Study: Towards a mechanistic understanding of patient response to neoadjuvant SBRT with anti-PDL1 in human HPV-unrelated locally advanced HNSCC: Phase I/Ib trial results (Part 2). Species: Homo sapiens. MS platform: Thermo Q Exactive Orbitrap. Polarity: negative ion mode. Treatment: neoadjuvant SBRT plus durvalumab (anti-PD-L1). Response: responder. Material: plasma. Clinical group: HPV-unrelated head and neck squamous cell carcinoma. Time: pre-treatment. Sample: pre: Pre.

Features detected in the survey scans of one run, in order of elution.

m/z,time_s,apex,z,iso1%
290.197,111,1.8e5,-,-
564.331,111,9.7e4,1,31
272.187,111,5.3e4,-,-
569.365,111,5.3e4,-,-
590.346,111,3.9e4,1,33
443.141,111,3.7e4,-,-
578.346,111,2.4e4,-,-
403.252,111,1.4e4,-,-
188.136,111,1.2e4,-,-
287.186,111,1.2e4,-,-
180.972,111,8.9e3,-,-
289.166,111,1.4e5,-,-
554.346,111,1.2e5,1,25
237.098,111,6.9e4,-,-
132.867,111,4.5e4,-,-
251.129,111,2.4e4,-,-
281.139,111,2.2e4,-,-
608.318,111,2.0e4,-,-
455.247,111,1.8e4,-,-
583.381,111,1.3e4,-,-
102.955,112,4.6e4,-,-
530.302,112,3.7e4,1,35
167.836,112,3.4e4,-,-
213.149,112,3.1e4,-,-
301.166,112,1.7e4,-,-
127.112,112,1.5e4,-,-
517.229,112,1.9e5,1,26
568.362,112,1.8e5,-,-
182.988,112,1.0e5,-,-
283.104,112,1.0e5,1,7
583.256,112,9.6e4,-,-
373.187,112,9.0e4,-,-
259.155,112,6.8e4,-,-
165.040,112,6.8e4,-,-
253.144,112,6.0e4,-,-
123.901,112,5.5e4,-,-
161.099,112,4.1e4,-,-
209.118,112,2.2e4,-,-
222.120,112,2.2e4,-,-
209.081,112,2.0e4,-,-
171.831,112,2.0e4,-,-
293.139,112,1.8e4,-,-
558.333,112,1.8e4,-,-
92.926,112,1.6e4,-,-
297.171,112,1.5e4,-,-
94.979,112,1.5e4,-,-
205.107,112,1.4e4,-,-
251.113,112,1.3e4,-,-
885.550,112,1.3e4,-,-
245.176,112,1.2e4,-,-
165.055,112,1.2e4,-,-
94.924,112,1.2e4,-,-
134.024,112,1.2e4,-,-
277.144,112,1.1e4,-,-
197.118,113,1.0e5,-,-
169.122,113,6.6e4,-,-
223.028,113,1.4e4,-,-
118.931,113,7.8e3,-,-
278.153,113,5.2e4,-,-
114.935,113,1.9e4,-,-
139.050,113,1.7e4,-,-
343.177,113,1.5e4,-,-
335.171,114,6.4e4,-,-
254.176,114,6.3e4,-,-
163.075,114,4.3e4,-,-
582.378,114,3.9e4,-,-
345.192,114,2.7e4,-,-
297.119,114,2.1e4,-,-
225.149,114,2.0e4,-,-
335.021,114,1.2e4,-,-
305.032,114,1.1e4,-,-
256.236,114,1.0e4,-,-
267.109,114,9.3e3,-,-
240.160,114,1.6e5,1,12
273.134,114,1.4e5,-,-
138.018,114,1.3e5,-,-
195.810,114,9.1e4,-,-
407.208,114,9.1e4,-,-
325.166,114,4.3e4,-,-
263.129,114,3.9e4,-,-
387.203,114,3.7e4,-,-
295.086,114,3.0e4,-,-
227.165,114,3.0e4,-,-
389.273,114,1.7e4,-,-
117.044,114,1.6e4,-,-
265.108,114,1.4e4,-,-
775.679,114,1.3e4,-,-
210.103,114,1.2e4,-,-
201.801,114,1.1e4,-,-
281.249,114,8.0e3,-,-
453.190,115,1.0e5,-,-
201.149,115,6.5e4,-,-
485.200,115,4.1e4,-,-
315.181,115,3.4e4,-,-
566.346,115,2.1e5,1,32
804.576,115,7.0e4,1,50
580.362,115,5.0e4,1,31
802.561,115,4.1e4,1,43
283.264,115,3.4e4,-,-
357.123,115,2.5e4,-,-
